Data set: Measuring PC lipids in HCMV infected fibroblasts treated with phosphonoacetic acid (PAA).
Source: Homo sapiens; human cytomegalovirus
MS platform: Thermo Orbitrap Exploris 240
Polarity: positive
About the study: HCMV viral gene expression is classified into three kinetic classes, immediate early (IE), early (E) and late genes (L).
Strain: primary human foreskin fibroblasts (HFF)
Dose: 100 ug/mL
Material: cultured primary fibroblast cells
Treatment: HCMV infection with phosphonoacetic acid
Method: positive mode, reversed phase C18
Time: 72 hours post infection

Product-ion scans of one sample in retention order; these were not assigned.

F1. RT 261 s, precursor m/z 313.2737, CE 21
299.0619: 1000
313.2733: 882
281.0513: 535
91.0544: 250
297.0456: 204
300.0632: 144
281.0679: 111
311.7514: 111
83.0396: 87

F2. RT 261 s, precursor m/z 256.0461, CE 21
256.0461: 1000
194.0090: 726
88.0756: 258

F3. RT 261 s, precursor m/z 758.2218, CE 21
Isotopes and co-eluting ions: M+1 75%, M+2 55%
758.2216: 1000
299.0619: 279
359.0289: 157
429.0883: 155
415.0385: 137
503.1068: 136
355.0705: 132
281.0514: 105
167.0557: 73
239.0950: 67

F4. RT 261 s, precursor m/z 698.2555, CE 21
698.2556: 1000
221.0845: 608
295.1032: 488
562.2326: 260
299.0604: 236
239.0954: 217
281.0515: 192
90.0134: 165
94.9751: 155
96.8986: 152

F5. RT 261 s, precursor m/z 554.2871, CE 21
203.0858: 1000
413.2689: 475
554.2889: 388
515.6267: 156
262.1037: 151
226.1179: 148
528.2885: 143
175.9124: 137

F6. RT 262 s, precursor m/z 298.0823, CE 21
282.0518: 1000
298.0823: 829
262.0425: 158
214.8370: 149
58.0816: 144
197.1653: 134

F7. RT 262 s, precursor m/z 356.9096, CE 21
158.9642: 1000
356.9090: 980
220.9347: 599
90.9766: 509
61.8932: 219

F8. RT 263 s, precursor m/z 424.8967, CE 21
158.9639: 1000
424.8955: 560
365.1935: 478
89.0598: 458
288.9210: 346
239.1480: 309
365.0619: 298
79.0620: 292
195.9669: 273

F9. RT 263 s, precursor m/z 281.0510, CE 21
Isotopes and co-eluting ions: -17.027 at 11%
281.0509: 1000
66.0377: 87
234.1281: 80
74.9978: 76

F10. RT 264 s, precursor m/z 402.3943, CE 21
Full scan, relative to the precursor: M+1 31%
402.3938: 1000
203.0853: 74
138.0198: 19
346.9659: 17
150.1128: 16

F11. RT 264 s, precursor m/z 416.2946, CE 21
199.9351: 1000
132.0256: 975
240.9985: 958
163.0912: 923

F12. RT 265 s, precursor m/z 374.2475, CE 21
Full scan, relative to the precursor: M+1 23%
206.8568: 1000
243.2358: 989
300.9370: 894
97.9028: 894
97.1024: 875
112.9931: 856
306.8984: 856
51.0814: 756

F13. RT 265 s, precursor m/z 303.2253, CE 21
102.1278: 1000
237.1340: 352
72.0430: 242
223.1124: 230

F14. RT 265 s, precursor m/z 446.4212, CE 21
446.4203: 1000
351.0644: 49
54.0749: 48
186.2226: 48
199.7806: 47
125.8715: 46
402.1829: 44

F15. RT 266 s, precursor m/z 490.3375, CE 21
88.1121: 1000
246.2250: 760
475.3227: 693
441.8788: 671
189.1255: 634
394.3826: 620
55.9220: 575

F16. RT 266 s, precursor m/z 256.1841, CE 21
256.1843: 1000
194.0094: 125
88.0757: 68

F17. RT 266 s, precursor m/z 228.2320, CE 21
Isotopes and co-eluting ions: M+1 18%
228.2321: 1000
90.0005: 14

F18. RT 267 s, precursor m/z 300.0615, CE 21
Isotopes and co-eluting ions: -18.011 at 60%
194.0096: 1000
282.0528: 702
282.2790: 415
74.0361: 350

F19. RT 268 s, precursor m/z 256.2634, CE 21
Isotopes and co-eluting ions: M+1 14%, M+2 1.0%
256.2632: 1000
194.0093: 10

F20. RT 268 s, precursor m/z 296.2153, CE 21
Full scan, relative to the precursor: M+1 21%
296.2154: 1000
207.1856: 439
125.1073: 255
281.0512: 185
180.9044: 24
146.1507: 24
80.1103: 24
138.8997: 20

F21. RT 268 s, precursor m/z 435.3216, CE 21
215.0090: 1000
349.3522: 959
411.3472: 862
57.0347: 809
151.0522: 801

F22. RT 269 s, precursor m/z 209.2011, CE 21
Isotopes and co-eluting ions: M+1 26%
209.2011: 1000
149.0233: 14
104.0645: 10

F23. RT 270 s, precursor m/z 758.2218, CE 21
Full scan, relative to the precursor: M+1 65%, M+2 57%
758.2213: 1000
299.0619: 364
359.0285: 265
415.0372: 164
503.1077: 144
355.0697: 125
184.0731: 102
281.0519: 102
239.0946: 100
429.0893: 97

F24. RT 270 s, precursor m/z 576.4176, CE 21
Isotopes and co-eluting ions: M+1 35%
102.1277: 1000
576.4141: 318
518.3211: 219
352.3614: 108
443.9542: 99

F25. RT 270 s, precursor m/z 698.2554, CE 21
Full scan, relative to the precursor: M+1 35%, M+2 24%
698.2562: 1000
221.0847: 568
369.1218: 496
239.0947: 399
295.1032: 379
81.9157: 313
631.4952: 305
175.9785: 297
144.8795: 293
375.7096: 291

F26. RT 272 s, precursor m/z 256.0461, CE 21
256.0457: 1000
194.0093: 704
88.0757: 419

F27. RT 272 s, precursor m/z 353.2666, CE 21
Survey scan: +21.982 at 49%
353.2671: 1000
203.0860: 532
80.9480: 149
326.1327: 83
151.0159: 72

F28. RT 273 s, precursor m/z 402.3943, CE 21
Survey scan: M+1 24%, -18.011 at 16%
402.3939: 1000
283.2632: 22
88.9447: 14
121.1016: 13
144.0884: 12
121.1332: 12
150.1128: 12
292.3525: 11

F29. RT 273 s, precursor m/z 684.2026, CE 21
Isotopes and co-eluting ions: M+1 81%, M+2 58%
684.2013: 1000
429.0884: 349
359.0276: 281
355.0698: 238
548.2721: 182
203.0850: 163
341.0182: 152
239.0950: 114
221.0846: 90
299.0623: 68

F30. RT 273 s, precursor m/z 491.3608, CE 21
184.0734: 1000
491.3617: 604
102.1278: 342
146.8562: 53
102.9206: 48
424.4026: 48
465.1509: 46
224.0218: 41

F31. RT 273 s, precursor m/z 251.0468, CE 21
251.0468: 1000
203.0852: 202
98.9843: 54
223.0749: 47
167.7942: 39
95.0164: 34

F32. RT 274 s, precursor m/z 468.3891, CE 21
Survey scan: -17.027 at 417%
468.3894: 1000
451.3614: 471
89.0597: 454
104.1070: 273
184.0729: 273
133.0860: 259
283.1748: 257
168.1161: 180
459.1735: 167
200.9209: 161

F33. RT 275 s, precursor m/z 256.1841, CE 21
256.1843: 1000
194.0092: 129

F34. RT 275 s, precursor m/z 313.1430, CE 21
299.0618: 1000
281.0507: 483
91.0541: 167
297.0479: 140
221.2760: 108
64.9541: 99
193.8537: 85

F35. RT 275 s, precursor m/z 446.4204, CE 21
446.4208: 1000
298.7467: 78
431.0888: 77
285.9298: 74
73.0470: 72
150.9391: 69
189.0833: 67
90.9710: 63
163.8203: 57

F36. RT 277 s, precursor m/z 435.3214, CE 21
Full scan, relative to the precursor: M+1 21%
435.3242: 1000
122.7411: 798
55.3738: 765
101.4712: 756
131.2641: 752
334.5118: 741
100.3551: 735
272.5156: 729

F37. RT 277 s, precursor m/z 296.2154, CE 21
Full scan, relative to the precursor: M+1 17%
296.2155: 1000
207.1857: 459
125.1071: 244
281.0513: 150
203.0850: 133
289.7519: 27
90.9767: 26
218.1741: 24
72.9005: 23

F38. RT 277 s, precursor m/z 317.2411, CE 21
102.1274: 1000
299.1618: 478
203.8437: 417

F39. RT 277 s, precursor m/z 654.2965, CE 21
518.3209: 1000
654.2932: 527
104.1070: 289
459.2478: 283
247.9979: 122
459.3132: 115
540.2372: 109
144.1666: 103
284.7621: 103
638.6938: 101

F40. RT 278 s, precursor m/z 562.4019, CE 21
88.1121: 1000
562.4004: 266
485.2862: 95
140.0042: 87

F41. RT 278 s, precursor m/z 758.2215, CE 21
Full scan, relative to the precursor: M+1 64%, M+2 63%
758.2214: 1000
299.0620: 295
281.0506: 164
355.0697: 139
415.0375: 136
429.0878: 136
359.0288: 107
503.1079: 99
149.0449: 96
184.0733: 94

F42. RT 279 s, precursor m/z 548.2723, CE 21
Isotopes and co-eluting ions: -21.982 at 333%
548.2711: 1000
203.0855: 189
74.0965: 126
184.0736: 109
434.9264: 44
518.6672: 38
125.0743: 34

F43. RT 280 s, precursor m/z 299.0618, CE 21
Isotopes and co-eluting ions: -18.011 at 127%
299.0617: 1000
281.0513: 454
203.0853: 338
283.0487: 207
286.0977: 78
138.9385: 66
88.0631: 63

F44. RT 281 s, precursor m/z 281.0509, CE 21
281.0510: 1000
225.9589: 58
174.2215: 54
96.0037: 51

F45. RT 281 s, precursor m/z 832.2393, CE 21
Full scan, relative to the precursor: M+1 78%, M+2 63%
832.2391: 1000
355.0703: 454
281.0515: 158
299.0618: 147
239.0946: 130
221.0840: 93
415.0354: 91
341.0176: 85
336.0852: 70
322.9033: 64

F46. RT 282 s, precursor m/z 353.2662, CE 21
353.2669: 1000
80.9479: 167
272.9309: 80
336.2984: 77
299.3106: 73
293.3363: 69
280.1626: 67
260.0230: 65

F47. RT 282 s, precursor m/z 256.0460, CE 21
256.0461: 1000
194.0095: 578

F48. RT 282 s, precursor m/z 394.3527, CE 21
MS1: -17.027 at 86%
394.3497: 1000
377.3260: 927
200.2439: 321

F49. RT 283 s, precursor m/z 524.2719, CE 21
524.2728: 1000
184.0733: 650
185.0770: 184
463.2199: 162
104.1070: 155
186.0779: 103
105.1104: 55
167.9801: 50
506.3524: 41
339.2897: 34

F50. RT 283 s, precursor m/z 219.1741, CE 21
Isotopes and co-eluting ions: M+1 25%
219.1744: 1000
152.0267: 16

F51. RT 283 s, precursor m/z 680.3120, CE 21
544.3367: 1000
485.2621: 543
680.3086: 479
104.1071: 221
184.0735: 196
601.4370: 148
163.1100: 129
353.8134: 127
103.9042: 125
126.0376: 114

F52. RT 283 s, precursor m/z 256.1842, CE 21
256.1844: 1000
194.0095: 99
88.0757: 76

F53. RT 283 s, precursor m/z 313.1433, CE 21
299.0615: 1000
281.0520: 574
91.0543: 278
66.9741: 140

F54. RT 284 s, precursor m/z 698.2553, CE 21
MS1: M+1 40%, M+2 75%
698.2593: 1000
225.0428: 530
369.1219: 500
295.1035: 484
221.0843: 437
239.0948: 365
160.8794: 221
155.1745: 218
367.1991: 217
380.4049: 216

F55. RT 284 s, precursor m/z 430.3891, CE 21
430.3882: 1000
311.2946: 668
158.9639: 256
98.9840: 79
388.4751: 61
346.8412: 47
77.9065: 47
75.0228: 46
320.6966: 45
176.1327: 40

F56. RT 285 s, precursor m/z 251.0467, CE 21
251.0466: 1000
121.9820: 39
98.9839: 39
165.0339: 28
147.1946: 25

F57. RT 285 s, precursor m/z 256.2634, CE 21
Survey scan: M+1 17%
256.2633: 1000
194.0093: 6

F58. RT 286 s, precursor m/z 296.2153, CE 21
296.2158: 1000
207.1857: 487
125.1074: 254
281.0506: 114
63.0836: 23
143.0221: 23
214.7948: 21
86.8910: 21
108.8686: 21
263.7940: 20

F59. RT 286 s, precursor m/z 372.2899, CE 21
372.2890: 1000
356.0705: 941
73.0467: 407
286.0087: 284
62.0601: 280
357.0681: 271
91.0575: 190
285.0098: 150
311.2351: 99
287.0080: 95

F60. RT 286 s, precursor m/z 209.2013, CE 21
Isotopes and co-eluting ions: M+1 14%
209.2012: 1000
149.0233: 32
168.8385: 7
83.9237: 7
204.8592: 6
81.9795: 6

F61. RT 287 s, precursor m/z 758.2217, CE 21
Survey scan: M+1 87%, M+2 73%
758.2213: 1000
299.0615: 268
359.0282: 174
281.0511: 146
429.0893: 145
415.0366: 125
355.0704: 115
503.1059: 100
221.0843: 93
239.0952: 65

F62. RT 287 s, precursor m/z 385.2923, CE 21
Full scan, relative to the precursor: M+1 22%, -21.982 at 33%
385.2925: 1000
203.0851: 107
138.0128: 18
183.9893: 17

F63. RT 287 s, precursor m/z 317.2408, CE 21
102.1278: 1000
170.1048: 265
259.7289: 260
228.2719: 225

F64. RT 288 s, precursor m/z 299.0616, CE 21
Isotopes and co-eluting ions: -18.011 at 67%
299.0616: 1000
281.0511: 326
283.0494: 264
282.2785: 127
183.1132: 80
63.9104: 77
61.9119: 73

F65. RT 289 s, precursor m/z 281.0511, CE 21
281.0512: 1000
95.0857: 89
268.8109: 70

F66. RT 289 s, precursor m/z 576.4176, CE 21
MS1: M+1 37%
102.1277: 1000
576.4163: 367
573.1503: 90
220.2232: 79
432.1560: 78
391.3192: 75
211.0262: 68
232.2572: 66

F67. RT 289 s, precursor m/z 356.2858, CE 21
356.2853: 1000
158.9641: 76
220.9345: 45
286.0091: 33
90.9767: 31
73.0467: 30
91.0574: 20
345.0592: 20
335.0864: 20
58.9278: 19

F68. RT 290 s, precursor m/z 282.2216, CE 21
282.2217: 1000
203.9204: 35

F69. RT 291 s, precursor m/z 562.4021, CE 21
88.1121: 1000
203.0859: 305
562.4007: 170
507.7858: 79
64.9774: 71
77.9494: 67
235.1382: 64
338.9452: 60
98.9835: 59
448.3116: 59

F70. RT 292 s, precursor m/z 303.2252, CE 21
102.1277: 1000
219.1233: 303
257.2257: 295
237.1339: 250
133.1213: 226
275.8908: 222
100.9523: 217

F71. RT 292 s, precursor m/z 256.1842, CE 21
256.1844: 1000
194.0092: 86
88.0758: 81

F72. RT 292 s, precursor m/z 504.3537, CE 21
102.1277: 1000
363.2896: 552
445.2713: 306

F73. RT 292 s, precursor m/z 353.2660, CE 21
353.2667: 1000
80.9478: 121
158.9643: 68
240.2679: 52
93.9465: 51
57.9250: 50
170.0593: 47

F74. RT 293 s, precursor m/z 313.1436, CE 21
299.0616: 1000
227.0396: 377
281.0514: 347
73.0468: 287
243.0338: 163
155.9331: 151
72.0958: 139
209.2605: 133
289.7096: 130

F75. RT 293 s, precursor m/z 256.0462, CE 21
256.0465: 1000
194.0094: 538
88.0756: 507

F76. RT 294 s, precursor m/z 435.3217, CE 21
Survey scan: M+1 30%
107.2775: 1000
56.3450: 957
65.4604: 945
84.4195: 908
181.2034: 890
146.4568: 883
155.2183: 874
105.1128: 859

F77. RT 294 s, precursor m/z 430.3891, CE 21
430.3889: 1000
311.2939: 610
158.9641: 560
360.0293: 106
208.9534: 103
254.2290: 95
64.9774: 86
102.1277: 74
53.9868: 73
75.0798: 65

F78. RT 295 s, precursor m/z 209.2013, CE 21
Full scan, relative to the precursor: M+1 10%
209.2011: 1000
149.0234: 38
191.1794: 8
76.8753: 7
179.9587: 7
137.1570: 5

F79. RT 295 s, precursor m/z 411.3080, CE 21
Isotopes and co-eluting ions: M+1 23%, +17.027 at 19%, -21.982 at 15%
411.3081: 1000
55.6346: 15
79.2127: 14
114.4674: 12
51.8824: 11
60.8421: 11

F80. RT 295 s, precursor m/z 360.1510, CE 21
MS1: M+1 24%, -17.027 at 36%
203.0851: 1000
54.0589: 170
134.0632: 169
157.8963: 159
156.8385: 152
75.0383: 145
92.8687: 134

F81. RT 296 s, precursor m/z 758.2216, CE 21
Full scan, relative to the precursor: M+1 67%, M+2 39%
758.2211: 1000
299.0616: 237
415.0356: 150
281.0506: 130
429.0877: 128
355.0707: 103
359.0290: 100
503.1071: 95
149.0448: 94
341.0186: 84

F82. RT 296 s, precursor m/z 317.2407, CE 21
203.0851: 1000
102.1278: 640
299.1614: 212
173.1834: 171
138.9010: 164
54.9138: 149

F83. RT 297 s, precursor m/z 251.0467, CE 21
251.0467: 1000
223.0755: 46
107.9694: 30
67.0898: 26
98.1096: 24
96.0301: 23

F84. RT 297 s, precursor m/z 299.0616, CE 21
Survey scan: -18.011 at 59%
299.0620: 1000
281.0510: 381
283.0486: 262
181.8784: 157
127.9140: 155
248.2400: 146
211.0958: 144
137.0821: 144

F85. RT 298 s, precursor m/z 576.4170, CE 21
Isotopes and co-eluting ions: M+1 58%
102.1277: 1000
525.2667: 59
261.8693: 52
78.0985: 51
164.1913: 51
401.4380: 49
296.6962: 48
408.0120: 47
286.7452: 45

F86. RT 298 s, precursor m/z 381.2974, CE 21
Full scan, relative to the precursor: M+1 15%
381.2977: 1000
196.0806: 10
139.9030: 10
74.9499: 9

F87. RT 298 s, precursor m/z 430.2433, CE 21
311.2948: 1000
430.2422: 758
158.9640: 621
98.9842: 229
64.9774: 103
81.0373: 101
136.1408: 95
209.9951: 93

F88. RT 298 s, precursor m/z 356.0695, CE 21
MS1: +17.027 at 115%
356.0697: 1000
73.0468: 190
286.0099: 143
285.0096: 118
158.9640: 117
229.2711: 60
220.9355: 55

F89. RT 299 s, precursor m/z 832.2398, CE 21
832.2389: 1000
355.0698: 590
299.0618: 188
221.0845: 136
239.0952: 126
281.0515: 89
429.0903: 83
227.8727: 65
662.8652: 65
461.0723: 61

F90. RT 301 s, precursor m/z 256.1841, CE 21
256.1844: 1000
88.0755: 136

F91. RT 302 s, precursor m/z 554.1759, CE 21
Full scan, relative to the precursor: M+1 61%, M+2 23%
511.2790: 1000
164.0082: 445
391.3208: 312
355.0705: 220
371.1011: 214
223.0649: 202
120.9663: 185
413.3019: 123
89.0599: 108
206.9489: 96

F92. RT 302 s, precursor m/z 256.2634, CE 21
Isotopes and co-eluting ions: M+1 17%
256.2632: 1000
194.0092: 5

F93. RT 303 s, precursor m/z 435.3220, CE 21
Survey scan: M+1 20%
188.8968: 1000
65.0852: 995
80.0801: 938

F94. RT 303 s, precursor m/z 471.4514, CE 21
88.1121: 1000
120.0640: 476
56.0260: 428
391.0365: 397
241.2436: 389
356.1236: 389
211.8266: 381
207.0824: 377
326.1857: 369
162.0608: 364

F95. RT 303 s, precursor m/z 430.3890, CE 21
430.3888: 1000
158.9639: 538
311.2943: 511
60.0808: 103
98.9842: 72
360.0263: 71
83.9842: 54
119.9874: 54
264.2438: 53
50.9493: 51

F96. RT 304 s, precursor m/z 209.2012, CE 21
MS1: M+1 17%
209.2012: 1000
149.0233: 36
135.0804: 8
167.0335: 6
85.0008: 5
110.0032: 5

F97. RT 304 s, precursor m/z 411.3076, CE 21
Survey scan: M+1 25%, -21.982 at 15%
411.3081: 1000
57.8976: 20
50.0412: 18

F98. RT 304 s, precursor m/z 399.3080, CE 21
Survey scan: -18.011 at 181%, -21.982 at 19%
399.3076: 1000
80.9479: 22
103.9865: 17
114.9790: 16
202.2372: 13

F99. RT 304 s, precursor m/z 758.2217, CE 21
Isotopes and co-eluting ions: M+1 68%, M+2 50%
758.2211: 1000
299.0615: 285
359.0282: 181
429.0884: 128
281.0511: 119
415.0371: 115
503.1075: 103
355.0702: 93
239.0951: 78
221.0845: 73

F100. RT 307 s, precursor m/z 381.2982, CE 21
381.2980: 1000
104.0318: 38
166.1754: 34
261.7344: 32
247.1335: 31
297.7843: 30
94.0463: 30
228.8884: 29
138.0466: 29
103.0004: 29

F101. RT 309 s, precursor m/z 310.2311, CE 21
310.2311: 1000
207.1856: 618
203.0852: 337
125.1074: 282
269.1407: 59
180.0222: 50
163.9601: 48
292.2780: 47
62.9019: 44

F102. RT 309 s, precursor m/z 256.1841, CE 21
256.1845: 1000
194.0091: 107

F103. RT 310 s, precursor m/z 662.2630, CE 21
526.2874: 1000
662.2605: 542
465.2346: 269
184.0731: 162
167.9797: 63
335.0325: 51
153.9634: 43
76.9925: 42

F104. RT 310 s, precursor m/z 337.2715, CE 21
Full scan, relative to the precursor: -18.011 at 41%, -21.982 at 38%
337.2716: 1000
303.1113: 38
68.8952: 35
228.7514: 32
84.1153: 31
195.8698: 31
254.7884: 30
219.8634: 29
288.7642: 27

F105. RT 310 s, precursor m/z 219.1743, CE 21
219.1743: 1000
125.9871: 12

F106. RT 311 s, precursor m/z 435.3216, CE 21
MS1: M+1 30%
98.9844: 1000
417.4571: 854
67.8795: 756
272.1212: 739

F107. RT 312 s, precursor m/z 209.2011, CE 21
209.2011: 1000
149.0234: 35
127.1231: 6
167.0335: 5

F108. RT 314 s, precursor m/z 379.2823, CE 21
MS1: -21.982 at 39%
379.2831: 1000
346.0469: 83
179.9056: 82
300.2115: 81
169.8793: 81
128.1089: 78
258.7883: 76
89.8991: 74
88.0928: 69

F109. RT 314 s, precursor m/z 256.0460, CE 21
256.0460: 1000
194.0093: 575
88.0757: 525

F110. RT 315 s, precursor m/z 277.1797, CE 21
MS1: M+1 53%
277.1795: 1000
235.1699: 104
221.1176: 93

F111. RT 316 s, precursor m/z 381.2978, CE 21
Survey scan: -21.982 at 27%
381.2985: 1000
203.0852: 173
155.9047: 43
175.9312: 41
236.0692: 39
356.9762: 36
71.9775: 34

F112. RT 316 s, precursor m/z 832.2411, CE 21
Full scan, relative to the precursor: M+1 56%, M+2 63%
832.2375: 1000
355.0700: 503
299.0614: 158
184.0734: 114
239.0952: 92
415.0360: 84
359.0279: 74
281.0531: 74
221.0842: 68
691.4566: 66

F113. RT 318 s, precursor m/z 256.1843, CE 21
256.1844: 1000
88.0756: 106
194.0097: 91

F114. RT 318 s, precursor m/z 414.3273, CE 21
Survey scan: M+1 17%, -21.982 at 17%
414.3266: 1000
302.1446: 24
301.1411: 16
80.9481: 5

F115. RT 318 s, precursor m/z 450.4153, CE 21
60.0808: 1000
450.4146: 61
391.2851: 46
149.0232: 43
71.0856: 11

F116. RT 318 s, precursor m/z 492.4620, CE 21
102.1277: 1000
85.1011: 45
492.4608: 28
158.9641: 20

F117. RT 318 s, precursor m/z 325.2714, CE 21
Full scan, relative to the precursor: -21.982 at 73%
325.2719: 1000
68.9982: 54
247.1497: 52
69.9552: 49
275.8436: 49

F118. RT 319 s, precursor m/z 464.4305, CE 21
74.0964: 1000
464.4295: 44
391.2826: 20
57.0699: 20
149.0232: 16
